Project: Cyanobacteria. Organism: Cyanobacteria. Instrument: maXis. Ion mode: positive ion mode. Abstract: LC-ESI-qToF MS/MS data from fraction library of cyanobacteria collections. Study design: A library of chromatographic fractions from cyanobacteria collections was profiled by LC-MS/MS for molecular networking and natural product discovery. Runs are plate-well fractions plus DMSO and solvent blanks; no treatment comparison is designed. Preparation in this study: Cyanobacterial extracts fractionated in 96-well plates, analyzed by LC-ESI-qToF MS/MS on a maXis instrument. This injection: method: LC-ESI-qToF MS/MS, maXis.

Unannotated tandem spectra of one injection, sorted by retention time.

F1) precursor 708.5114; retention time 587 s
[133.0891, 7], [158.9810, 7]
[171.0986, 6], [216.9252, 8]
[217.1451, 7], [218.1391, 10]
[226.9502, 10], [317.2083, 9]
[327.2474, 7], [341.2341, 6]
[359.0343, 6], [378.9238, 7]
[413.2650, 100], [414.2686, 18]
[429.2528, 8], [431.2729, 7]
[447.9073, 7], [465.2114, 9]
[493.3099, 73], [493.3856, 7]
[494.3142, 10], [495.3238, 6]
[495.5891, 8], [519.3329, 89]
[519.9894, 7], [520.3303, 19]
[522.3379, 10], [575.1255, 6]
[611.7927, 7], [628.5167, 6]
[649.4343, 7], [663.0253, 7]
[669.2139, 7], [705.5006, 10]
[705.6742, 6], [706.4943, 10]

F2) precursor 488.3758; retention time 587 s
[135.1145, 44], [177.1137, 47]
[205.1154, 61], [206.1855, 51]
[216.9182, 48], [226.9518, 100]
[265.1707, 44], [298.1719, 49]
[333.1262, 56], [352.1974, 53]
[352.8250, 48], [369.2064, 49]
[413.2738, 92], [418.8764, 46]
[424.1752, 47], [424.9050, 48]
[437.1746, 91], [450.1294, 46]
[471.3086, 42], [477.3335, 40]
[485.3302, 39], [485.3637, 55]
[485.8560, 45], [486.2222, 28]
[486.3756, 42], [486.5037, 69]

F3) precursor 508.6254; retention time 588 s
[210.1185, 84], [218.1314, 56]
[228.9180, 68], [234.1500, 69]
[280.9156, 51], [288.9228, 56]
[308.8838, 60], [326.8152, 57]
[371.1514, 51], [373.2127, 59]
[373.3742, 56], [392.2198, 66]
[413.2649, 100], [414.2749, 69]
[439.1566, 37], [440.0584, 68]
[442.1648, 59], [462.2247, 60]
[483.4733, 76], [497.1142, 60]
[504.5778, 57], [506.3404, 74]
[506.5284, 76], [506.6180, 69]

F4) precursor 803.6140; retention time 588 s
[130.9650, 5], [223.2037, 5]
[226.9531, 26], [255.2272, 4]
[285.0630, 4], [286.2468, 5]
[288.9330, 4], [294.9303, 4]
[301.1377, 5], [302.1398, 4]
[329.2421, 5], [331.2838, 4]
[362.9283, 5], [397.8993, 5]
[407.1934, 5], [411.4689, 5]
[413.2664, 100], [414.2722, 22]
[415.2725, 9], [415.3124, 5]
[430.9140, 4], [498.2950, 5]
[505.1501, 4], [510.1999, 4]
[517.1482, 4], [529.2231, 5]
[534.8548, 4], [553.3882, 4]
[566.9422, 6], [618.1732, 5]
[681.4093, 4], [709.4517, 4]
[734.8417, 6], [737.1738, 6]
[799.4825, 6], [801.5633, 4]

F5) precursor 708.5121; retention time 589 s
[135.0036, 10], [136.0599, 7]
[172.9778, 6], [183.0846, 6]
[216.1412, 14], [217.1400, 7]
[226.9496, 11], [233.1919, 7]
[250.1756, 8], [277.1430, 6]
[278.0978, 6], [292.7303, 6]
[301.1362, 8], [313.8910, 7]
[315.0025, 6], [329.2406, 6]
[343.1371, 6], [343.1887, 6]
[381.1854, 7], [413.2671, 100]
[413.3286, 6], [414.2698, 32]
[415.2678, 9], [432.9121, 7]
[448.8343, 7], [474.4978, 9]
[493.3120, 67], [494.3195, 33]
[495.8461, 7], [519.3314, 50]
[520.3290, 28], [557.7314, 6]
[563.3754, 6], [569.8171, 9]
[705.4991, 9], [706.4852, 11]

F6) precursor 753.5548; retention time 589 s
[185.1041, 36], [213.7832, 40]
[217.1421, 31], [228.1419, 34]
[234.1927, 35], [242.9270, 38]
[278.8982, 29], [306.1933, 39]
[309.2749, 28], [314.7341, 29]
[325.3061, 29], [347.2148, 33]
[363.2469, 29], [397.2248, 32]
[413.2702, 64], [425.9639, 31]
[429.2599, 29], [441.3200, 38]
[457.1563, 28], [462.2504, 28]
[465.2200, 32], [480.5375, 31]
[537.3406, 53], [554.3483, 28]
[556.2239, 35], [563.3547, 100]
[564.3701, 45], [581.3060, 94]
[617.8419, 38], [631.3685, 29]
[643.1074, 32], [692.6835, 30]
[711.3568, 43], [732.4432, 31]
[750.5103, 35], [751.0259, 30]

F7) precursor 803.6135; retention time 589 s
[107.9656, 5], [128.9529, 5]
[158.9630, 4], [171.1403, 4]
[189.0696, 4], [226.9510, 7]
[286.0415, 4], [301.1396, 7]
[362.9312, 4], [371.2164, 4]
[380.6960, 5], [385.2014, 5]
[393.4504, 6], [410.4616, 11]
[411.4649, 7], [413.2657, 100]
[413.3642, 4], [414.2677, 19]
[415.0773, 6], [415.2726, 16]
[447.9242, 4], [466.5405, 7]
[470.1602, 4], [515.3217, 5]
[522.5927, 4], [534.8870, 5]
[588.7388, 5], [601.2029, 4]
[620.3570, 4], [622.7581, 4]
[640.3098, 4], [673.6895, 4]
[684.1160, 4], [800.6533, 4]
[801.3122, 5], [801.5283, 6]

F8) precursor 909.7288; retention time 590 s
[137.0878, 15], [158.9585, 13]
[171.1377, 16], [222.1318, 15]
[226.9525, 75], [228.0547, 13]
[265.9587, 15], [287.9799, 17]
[296.8711, 16], [305.9879, 15]
[310.1055, 20], [330.2524, 13]
[354.2431, 14], [362.8601, 15]
[363.9336, 19], [374.9061, 18]
[378.8889, 13], [406.7719, 16]
[407.2818, 18], [521.5787, 18]
[522.5938, 100], [523.6070, 33]
[568.2269, 13], [634.8832, 23]
[635.8614, 17], [703.8764, 13]
[809.5062, 13], [823.3181, 19]
[837.8771, 13], [845.5032, 19]
[848.3466, 15], [876.5476, 13]
[884.4006, 14], [905.5289, 13]
[905.6647, 14], [907.6752, 31]

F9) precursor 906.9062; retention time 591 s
[158.9658, 39], [226.9482, 91]
[227.9584, 53], [242.9237, 42]
[249.1095, 65], [294.9419, 39]
[298.0308, 41], [306.9073, 48]
[327.1063, 52], [330.2557, 42]
[342.3484, 41], [362.9204, 87]
[371.1663, 42], [388.8573, 51]
[421.9115, 41], [446.2492, 40]
[465.2110, 56], [476.2284, 45]
[490.7014, 45], [498.8960, 59]
[502.2780, 43], [522.5941, 62]
[540.0440, 40], [565.2278, 45]
[566.8801, 61], [600.2075, 40]
[634.8795, 100], [684.0789, 42]
[702.8630, 55], [714.8320, 44]
[750.3764, 41], [774.7512, 44]
[836.5924, 49], [838.8264, 45]
[863.7274, 40], [873.6036, 41]

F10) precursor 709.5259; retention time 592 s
[222.0305, 19], [226.9509, 36]
[256.9622, 29], [319.1368, 19]
[325.3090, 21], [343.0332, 19]
[347.2735, 24], [374.9246, 19]
[385.0093, 19], [402.0133, 21]
[413.2638, 100], [414.2619, 33]
[416.0581, 21], [422.1768, 22]
[436.8492, 19], [446.8837, 25]
[467.5303, 21], [478.3493, 19]
[485.9739, 19], [493.3090, 52]
[494.3328, 23], [507.1278, 22]
[516.1296, 24], [519.3290, 35]
[520.3493, 31], [554.3706, 19]
[557.1101, 20], [566.3916, 29]
[575.1197, 19], [592.7761, 19]
[617.7417, 22], [675.3833, 21]
[705.5618, 21], [705.8473, 21]
[706.4855, 23], [707.5065, 72]

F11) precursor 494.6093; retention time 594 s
[158.9638, 21], [175.9614, 21]
[184.0583, 19], [204.9848, 21]
[226.9511, 100], [231.1095, 20]
[242.2839, 23], [255.2373, 42]
[257.1164, 23], [261.9828, 25]
[263.1435, 23], [270.3175, 20]
[271.3173, 24], [281.1097, 20]
[288.9210, 56], [289.9018, 21]
[289.9289, 26], [290.2034, 21]
[307.1977, 27], [333.1452, 20]
[348.2546, 20], [360.7565, 25]
[362.9222, 24], [364.8993, 19]
[389.1961, 21], [391.3149, 26]
[413.2657, 29], [414.2895, 40]
[424.8937, 20], [452.4893, 20]
[453.2262, 20], [471.7920, 27]
[485.7786, 20], [492.5494, 24]

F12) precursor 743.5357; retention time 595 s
[151.1445, 41], [158.9622, 41]
[201.9562, 37], [220.9328, 34]
[226.9492, 100], [229.1083, 34]
[257.2121, 32], [275.1992, 46]
[307.2291, 34], [324.7938, 46]
[355.2708, 35], [359.0540, 33]
[369.2684, 33], [390.1781, 32]
[413.2579, 50], [413.7213, 32]
[414.2584, 36], [463.1375, 38]
[465.2082, 39], [472.9441, 48]
[485.4059, 41], [531.7130, 35]
[540.8961, 41], [541.8374, 40]
[604.7567, 37], [605.7896, 43]
[605.8729, 38], [611.4497, 40]
[649.4322, 44], [675.2053, 37]
[677.8915, 34], [680.4169, 32]
[705.3640, 38], [711.5025, 32]
[741.4911, 34], [741.5528, 32]

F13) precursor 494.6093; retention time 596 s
[155.1413, 15], [158.8808, 13]
[158.9646, 25], [177.2277, 16]
[183.0605, 14], [196.1141, 15]
[226.9115, 16], [226.9500, 100]
[288.9332, 16], [289.9251, 17]
[352.9038, 13], [356.9016, 16]
[356.9338, 17], [361.2399, 14]
[362.9282, 32], [365.0736, 14]
[365.7469, 15], [383.1735, 13]
[384.9244, 14], [392.2320, 14]
[393.2375, 15], [413.2653, 40]
[414.2704, 16], [424.7577, 18]
[430.3741, 16], [444.7128, 16]
[447.3015, 17], [449.8554, 14]
[452.4802, 15], [466.3456, 14]
[484.2791, 16], [487.1252, 15]
[492.5517, 28]

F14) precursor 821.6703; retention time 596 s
[139.9168, 44], [158.9637, 51]
[199.1661, 47], [226.9496, 27]
[226.9834, 44], [242.9210, 41]
[256.7365, 37], [280.8925, 47]
[348.1390, 47], [416.8592, 45]
[429.2343, 100], [430.2365, 42]
[430.9068, 39], [431.2479, 43]
[431.9111, 36], [432.3868, 52]
[435.3919, 39], [450.5352, 37]
[459.2183, 40], [465.2289, 44]
[466.5346, 41], [493.3373, 45]
[494.5727, 80], [522.5885, 39]
[541.3267, 50], [545.1296, 40]
[578.0886, 45], [604.7655, 48]
[621.3649, 47], [735.8135, 51]
[741.3945, 38], [743.8889, 37]
[765.4204, 37], [796.3636, 39]
[807.0291, 42], [819.5743, 56]

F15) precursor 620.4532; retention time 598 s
[52.0805, 9], [111.0411, 9]
[158.9599, 10], [171.0648, 19]
[184.8957, 11], [210.0984, 14]
[211.1038, 10], [217.1187, 8]
[246.9569, 13], [263.1397, 11]
[294.1313, 11], [311.2991, 10]
[317.9336, 10], [319.1465, 10]
[321.2953, 12], [340.9255, 10]
[347.8641, 9], [367.1561, 9]
[391.3180, 10], [405.2599, 100]
[406.2627, 22], [408.3026, 9]
[414.9193, 10], [424.8969, 9]
[430.9066, 9], [431.2759, 63]
[432.2803, 9], [433.2716, 10]
[505.7363, 9], [508.2647, 11]
[520.3253, 10], [554.3859, 10]
[571.8520, 15], [583.8938, 9]
[617.3475, 11], [618.4391, 10]

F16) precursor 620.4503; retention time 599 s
[118.1183, 6], [175.8607, 6]
[184.8849, 6], [198.0890, 6]
[199.0901, 6], [199.9727, 8]
[216.1440, 7], [235.9011, 8]
[254.0333, 7], [259.1652, 6]
[269.1452, 9], [269.8344, 7]
[293.1336, 6], [333.0936, 6]
[371.9261, 6], [405.2585, 100]
[406.2641, 28], [407.2537, 6]
[408.8817, 6], [424.3474, 6]
[424.6795, 6], [431.2774, 70]
[432.2849, 13], [433.2815, 6]
[458.0588, 7], [489.5786, 6]
[501.3914, 6], [522.5943, 7]
[555.3608, 9], [577.0074, 6]
[582.9160, 18], [583.3917, 7]
[600.3738, 6], [617.4184, 7]
[618.0645, 6], [618.4561, 12]

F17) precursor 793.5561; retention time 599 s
[125.0934, 22], [158.9635, 35]
[216.1346, 17], [226.9528, 65]
[241.0666, 19], [241.1964, 17]
[294.9508, 29], [310.2492, 20]
[381.2515, 27], [386.1705, 18]
[388.8381, 18], [389.8432, 20]
[393.0045, 23], [401.2086, 24]
[453.1235, 19], [463.0680, 18]
[486.1240, 17], [491.2659, 89]
[491.3104, 22], [492.2617, 36]
[497.3044, 32], [512.7592, 18]
[518.2892, 21], [524.8221, 17]
[543.2853, 36], [617.1298, 25]
[660.7982, 18], [684.8240, 19]
[726.4456, 23], [730.4682, 18]
[733.2729, 19], [735.4406, 21]
[735.5269, 20], [758.7457, 18]
[791.5283, 100], [793.5586, 79]

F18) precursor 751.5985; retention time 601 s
[121.0974, 7], [158.9648, 9]
[161.1358, 9], [170.9996, 9]
[171.1141, 8], [172.7892, 7]
[205.0810, 7], [226.9482, 14]
[259.8861, 10], [265.1801, 8]
[277.1733, 8], [306.0050, 9]
[313.2599, 9], [352.8509, 8]
[360.3294, 8], [362.9318, 9]
[371.0857, 9], [405.0877, 7]
[413.2637, 100], [414.2693, 48]
[415.2760, 12], [441.2777, 7]
[496.3110, 7], [563.3559, 8]
[589.4655, 7], [639.3881, 8]
[646.8210, 7], [683.4566, 7]
[691.3583, 10], [709.3857, 27]
[711.3682, 15], [713.3726, 7]
[714.9968, 9], [716.0241, 8]
[716.4874, 9], [749.4412, 8]

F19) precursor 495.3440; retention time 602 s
[158.9665, 32], [226.9506, 100]
[288.9235, 22], [294.9425, 22]
[320.8637, 21], [362.9296, 22]
[492.5452, 23], [493.2926, 22]
[493.5517, 21]

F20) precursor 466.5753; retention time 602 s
[122.9438, 60], [128.9981, 63]
[184.8902, 69], [242.2829, 89]
[252.8738, 61], [265.9619, 77]
[297.8455, 57], [314.8258, 57]
[329.2442, 54], [398.2804, 50]
[416.3877, 54], [421.2336, 53]
[427.2878, 100], [445.1237, 77]
[458.9066, 76], [460.1222, 57]
[464.7865, 56]

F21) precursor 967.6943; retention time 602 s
[137.1553, 3], [158.9694, 3]
[226.9488, 8], [245.8448, 4]
[261.0457, 3], [288.9227, 3]
[290.2671, 3], [305.7930, 3]
[311.2875, 3], [316.6645, 3]
[362.9321, 4], [387.4619, 3]
[402.8244, 3], [420.8648, 3]
[430.9136, 5], [440.1293, 3]
[494.4645, 3], [494.5643, 26]
[495.2979, 100], [495.3650, 4]
[495.5657, 20], [496.3010, 30]
[497.3047, 5], [497.6022, 3]
[498.3149, 3], [500.1711, 3]
[513.2999, 3], [513.3314, 3]
[535.3288, 3], [572.1420, 3]
[629.4498, 3], [635.8010, 3]
[692.2958, 3], [702.8700, 3]
[819.9682, 3], [965.6542, 4]

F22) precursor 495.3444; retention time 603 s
[157.0949, 22], [158.9033, 27]
[158.9637, 100], [198.1982, 30]
[220.2289, 26], [226.9529, 84]
[239.1580, 28], [242.2801, 73]
[243.3014, 26], [271.3172, 22]
[288.9194, 26], [326.2543, 22]
[337.1442, 22], [360.3219, 84]
[361.3312, 23], [371.1628, 22]
[373.2127, 25], [381.4147, 26]
[382.8578, 23], [408.2381, 22]
[412.3938, 31], [414.2588, 24]
[433.2639, 25], [457.5479, 31]
[458.3357, 44], [490.3361, 27]
[490.7945, 24], [492.3298, 24]
[492.5453, 59], [493.3431, 22]
[493.5353, 24]

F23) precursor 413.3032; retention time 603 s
[100.0704, 21], [109.1037, 53]
[110.1058, 25], [116.0555, 25]
[133.0638, 19], [134.0988, 19]
[179.1774, 20], [198.0190, 25]
[212.8009, 18], [247.1601, 18]
[299.1142, 19], [300.7891, 18]
[301.1395, 41], [311.7371, 25]
[357.1140, 18], [357.8175, 18]
[371.1739, 26], [372.0642, 20]
[376.2906, 18], [396.2974, 20]
[410.2751, 19], [410.4703, 100]
[411.3133, 20], [411.3842, 31]
[411.4721, 82]

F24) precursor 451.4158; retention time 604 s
[121.1588, 21], [158.1016, 23]
[170.1837, 26], [184.8849, 20]
[198.1926, 25], [337.1479, 17]
[338.3442, 18], [345.8554, 18]
[371.1666, 17], [379.4081, 19]
[394.2916, 19], [403.2440, 23]
[413.2653, 100], [414.2727, 21]
[416.2538, 17], [422.0918, 28]
[439.6758, 15], [449.2096, 23]
[449.3551, 17]

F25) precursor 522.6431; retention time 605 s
[173.0356, 37], [187.0899, 43]
[203.1085, 38], [243.2871, 43]
[252.8677, 30], [270.3138, 100]
[271.3239, 28], [295.8540, 30]
[300.2029, 33], [306.1414, 42]
[320.8652, 30], [360.3336, 28]
[361.1984, 39], [362.2467, 31]
[389.8671, 33], [401.2967, 30]
[423.3277, 38], [426.1656, 30]
[451.3780, 58], [452.0528, 35]
[452.3809, 36], [456.8547, 29]
[476.3378, 37], [486.6615, 29]
[488.3162, 34], [506.5558, 37]
[519.3526, 30], [519.5070, 34]
[520.5825, 56], [520.6525, 31]

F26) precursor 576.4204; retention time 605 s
[75.9300, 22], [134.0505, 18]
[158.9686, 24], [185.0447, 19]
[187.0886, 15], [216.1436, 21]
[235.1283, 18], [236.1336, 33]
[239.0874, 16], [253.8559, 21]
[277.1432, 23], [317.1608, 20]
[326.0677, 18], [328.1731, 17]
[341.1572, 17], [346.8111, 19]
[350.7876, 16], [353.9438, 18]
[357.1406, 18], [358.2546, 22]
[360.3171, 31], [361.2370, 95]
[362.2392, 40], [371.1587, 24]
[387.2499, 100], [473.6534, 24]
[501.8509, 18], [507.2323, 16]
[510.5586, 16], [517.5470, 18]
[533.2826, 21], [573.3820, 17]
[573.4857, 16], [574.3676, 17]
[574.4039, 18], [574.8909, 24]

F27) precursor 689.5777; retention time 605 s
[165.0956, 100], [184.9852, 59]
[226.9489, 57], [229.2073, 59]
[263.1012, 71], [276.0445, 66]
[339.0032, 57], [346.7889, 97]
[349.0604, 62], [349.3318, 87]
[353.3077, 66], [360.3215, 57]
[373.0824, 57], [374.3711, 62]
[383.0918, 69], [384.3001, 87]
[387.0434, 100], [411.1626, 67]
[413.1057, 59], [413.2513, 66]
[417.8675, 75], [418.8646, 75]
[418.9461, 57], [420.8748, 66]
[422.2148, 69], [452.3871, 59]
[483.9639, 69], [488.8748, 80]
[545.1111, 82], [574.8017, 61]
[584.4741, 59], [630.4694, 64]
[685.4306, 71], [686.4832, 82]
[687.3145, 72], [687.4756, 80]

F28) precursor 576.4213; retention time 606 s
[158.9610, 36], [211.0955, 17]
[213.1378, 18], [216.1434, 34]
[216.9106, 30], [218.9227, 22]
[235.1255, 21], [252.8960, 21]
[281.0124, 23], [304.8960, 18]
[360.3203, 22], [361.2340, 100]
[362.2388, 22], [375.9009, 23]
[385.2093, 24], [387.2479, 94]
[388.2537, 21], [413.2793, 19]
[428.1229, 23], [442.2904, 18]
[442.8732, 19], [465.3403, 24]
[492.2813, 20], [541.8542, 26]
[573.3950, 14], [573.8333, 19]
[574.1717, 21], [574.3754, 20]

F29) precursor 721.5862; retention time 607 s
[158.9647, 53], [200.0937, 51]
[215.0974, 51], [226.9549, 96]
[235.1194, 60], [244.9347, 60]
[259.1299, 46], [266.9592, 62]
[290.1486, 67], [308.9189, 57]
[336.9214, 51], [337.1699, 46]
[350.3328, 53], [360.3590, 60]
[379.9045, 57], [381.2982, 100]
[399.1587, 61], [409.1031, 53]
[430.9237, 52], [469.2374, 49]
[494.3718, 48], [543.4766, 46]
[595.3770, 60], [603.4250, 49]
[638.0662, 47], [640.9345, 63]
[659.5715, 63], [684.4701, 58]
[684.9960, 46], [685.4272, 51]
[686.8356, 46], [686.9556, 56]
[690.3760, 46], [718.5192, 53]
[718.8712, 49], [719.5034, 68]

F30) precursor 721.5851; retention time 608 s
[165.0979, 58], [226.9521, 99]
[243.9607, 49], [253.1902, 43]
[267.2094, 48], [268.9655, 51]
[294.9301, 50], [311.9337, 59]
[320.8672, 43], [350.0569, 45]
[356.1780, 41], [360.3268, 49]
[362.9332, 61], [376.2247, 50]
[377.3101, 48], [383.9173, 40]
[385.2363, 44], [390.9674, 47]
[415.0689, 45], [447.9297, 42]
[460.3441, 52], [470.7771, 43]
[475.2043, 47], [480.5460, 44]
[485.1327, 45], [515.8894, 51]
[520.4339, 48], [552.2604, 48]
[607.3021, 48], [611.5414, 44]
[642.4462, 40], [677.3508, 52]
[680.7731, 42], [685.4315, 100]
[718.8168, 52], [719.5062, 92]

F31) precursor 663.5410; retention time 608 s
[127.0325, 53], [141.0510, 75]
[154.0102, 63], [185.8872, 46]
[220.9292, 55], [226.9466, 100]
[235.1344, 71], [253.2852, 66]
[253.8778, 47], [280.9054, 53]
[307.1410, 58], [310.0808, 54]
[344.8050, 46], [347.7822, 55]
[361.2583, 61], [362.9319, 61]
[363.9980, 50], [371.0782, 50]
[389.8473, 41], [475.2824, 49]
[476.3209, 49], [493.8849, 58]
[505.7314, 55], [567.5864, 58]
[594.2603, 50], [596.9556, 51]
[612.2305, 59], [623.3107, 41]
[632.3835, 80], [636.3981, 67]
[642.5269, 74], [658.8149, 54]
[660.4927, 59], [661.3884, 88]
[661.4552, 95]

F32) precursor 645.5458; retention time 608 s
[116.0769, 78], [158.9657, 55]
[184.8929, 57], [199.1798, 78]
[220.9283, 64], [221.1363, 64]
[226.9487, 94], [244.1255, 54]
[277.9318, 54], [305.1649, 63]
[310.1860, 57], [312.3380, 72]
[339.3545, 60], [342.9121, 82]
[349.0971, 76], [349.1714, 64]
[372.1652, 51], [372.8051, 52]
[374.1280, 58], [393.7107, 75]
[439.1528, 100], [456.8371, 76]
[467.3036, 63], [479.2731, 55]
[483.3024, 76], [507.2906, 49]
[509.9555, 60], [511.8941, 66]
[566.8898, 54], [577.2850, 40]
[611.3250, 57], [641.6596, 70]
[641.8865, 69], [642.4237, 52]
[643.3891, 61], [643.4496, 58]

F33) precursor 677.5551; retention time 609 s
[158.9630, 53], [176.0271, 17]
[178.1668, 18], [184.8905, 21]
[191.1825, 23], [200.1023, 16]
[226.9521, 40], [243.0048, 15]
[253.0988, 17], [255.0939, 17]
[304.3059, 15], [305.3080, 19]
[334.2279, 17], [338.3389, 100]
[339.3425, 65], [341.2050, 17]
[353.1021, 18], [361.3156, 15]
[378.8351, 17], [384.1168, 18]
[404.1159, 17], [404.9123, 16]
[406.9449, 16], [437.7744, 18]
[439.1285, 17], [472.9088, 17]
[487.3757, 17], [497.3454, 17]
[510.2979, 17], [522.7524, 23]
[538.2801, 17], [594.3438, 16]
[641.4338, 18], [663.4532, 16]
[667.9128, 17], [675.4765, 44]

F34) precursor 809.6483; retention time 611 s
[200.9563, 38], [226.9518, 100]
[242.1341, 33], [242.9181, 32]
[288.0648, 39], [299.1456, 35]
[313.2784, 44], [354.1276, 28]
[389.8517, 35], [401.2651, 30]
[413.2678, 28], [420.2303, 39]
[420.9077, 44], [430.9202, 36]
[434.9647, 31], [435.2096, 30]
[447.8912, 34], [469.3027, 29]
[478.2553, 29], [496.3079, 42]
[534.8603, 30], [540.2720, 31]
[550.7289, 31], [551.2614, 32]
[566.9100, 29], [589.9861, 40]
[635.8925, 33], [637.3878, 31]
[640.3461, 30], [645.0578, 28]
[658.1984, 33], [658.7908, 41]
[690.4449, 31], [795.0452, 31]
[805.5719, 29], [805.6138, 36]

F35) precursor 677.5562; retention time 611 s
[156.1339, 22], [163.1506, 27]
[167.1449, 30], [177.1643, 31]
[183.0984, 19], [191.1744, 17]
[197.0936, 18], [200.9027, 17]
[215.0860, 18], [226.9519, 45]
[232.1178, 23], [250.1508, 18]
[296.2890, 23], [304.2957, 23]
[305.1119, 18], [338.3414, 100]
[339.3451, 37], [359.7705, 19]
[397.2334, 20], [404.9226, 26]
[405.8420, 18], [406.9332, 18]
[466.5313, 19], [475.2747, 18]
[495.2976, 21], [507.1655, 25]
[539.2919, 19], [604.8589, 20]
[640.4317, 22], [642.9370, 22]
[673.5460, 21], [674.9721, 19]
[675.1220, 21], [675.3961, 19]
[675.4805, 52], [675.5701, 22]

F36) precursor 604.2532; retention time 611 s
[146.1175, 12], [158.9587, 9]
[184.8906, 8], [186.0993, 9]
[206.0487, 7], [226.9598, 8]
[243.9426, 8], [263.1286, 10]
[336.9329, 10], [358.7333, 7]
[430.9154, 7], [469.7770, 8]
[472.9005, 11], [475.1316, 10]
[488.1210, 8], [489.1605, 64]
[490.1547, 14], [491.1577, 15]
[492.1593, 11], [502.1455, 17]
[504.1711, 9], [517.1594, 16]
[525.2945, 8], [556.3515, 9]
[562.1898, 9], [563.2252, 9]
[564.4206, 14], [566.8863, 8]
[572.1526, 11], [577.2186, 8]
[578.2278, 7], [579.4007, 9]
[601.2088, 8], [601.4650, 100]
[602.3530, 8], [602.4697, 77]

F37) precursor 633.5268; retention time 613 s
[133.8661, 16], [145.9590, 17]
[155.0687, 25], [158.9629, 50]
[172.0656, 23], [176.9707, 19]
[185.1338, 24], [191.0667, 29]
[201.1280, 22], [226.9496, 100]
[294.9399, 17], [295.1523, 21]
[296.9052, 16], [357.3169, 19]
[362.9228, 66], [430.9137, 93]
[430.9641, 25], [482.7252, 21]
[498.9006, 39], [499.8929, 17]
[533.3416, 25], [539.2076, 25]
[562.3649, 23], [566.8756, 18]
[600.3199, 24], [630.3386, 20]
[630.6085, 18], [631.1182, 20]
[631.2932, 17], [631.3732, 18]
[631.4511, 64], [631.8333, 20]

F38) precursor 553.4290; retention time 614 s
[122.0606, 43], [200.9502, 44]
[250.8779, 39], [257.7606, 38]
[270.2790, 44], [313.1509, 37]
[450.5220, 38], [472.8997, 35]
[485.2949, 45], [508.7116, 38]
[511.2893, 39], [535.4589, 36]
[543.3882, 49], [550.4990, 41]
[550.5410, 36], [550.6307, 67]
[550.7137, 42], [550.7511, 54]
[551.3711, 86], [551.6240, 100]
[551.6995, 42], [551.8232, 50]
[551.8818, 42]

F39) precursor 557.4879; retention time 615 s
[53.0384, 34], [213.1697, 39]
[218.9138, 38], [220.9348, 52]
[226.9485, 94], [232.8972, 32]
[287.3117, 32], [288.9219, 34]
[311.8354, 37], [328.9338, 37]
[337.8607, 38], [352.9017, 52]
[353.8050, 42], [358.8722, 33]
[362.3675, 41], [362.9359, 41]
[369.1949, 35], [430.8981, 44]
[468.8236, 37], [503.4609, 33]
[515.7825, 35], [517.1437, 35]
[534.1601, 42], [541.9467, 37]
[544.1865, 32], [547.5431, 42]
[553.8723, 36], [554.3868, 100]
[554.4607, 42], [554.8656, 52]
[555.3256, 34], [555.3860, 36]
[555.7922, 32], [555.8292, 38]

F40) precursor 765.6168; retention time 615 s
[158.9686, 22], [179.1853, 33]
[185.0121, 24], [209.1505, 24]
[219.1701, 21], [226.9508, 97]
[241.1593, 22], [248.9433, 23]
[294.9371, 23], [347.1703, 23]
[362.8449, 24], [362.9266, 55]
[409.0667, 22], [411.0089, 22]
[422.9016, 20], [424.8599, 21]
[427.2801, 100], [429.9528, 32]
[430.9060, 41], [489.1031, 20]
[498.9045, 24], [499.3260, 21]
[511.2822, 20], [537.3289, 22]
[587.5178, 27], [588.4636, 22]
[605.4600, 23], [628.8541, 23]
[694.7641, 23], [698.4352, 20]
[709.4216, 23], [735.9424, 21]
[753.2579, 29], [763.1038, 21]
[763.3842, 22], [763.5239, 23]
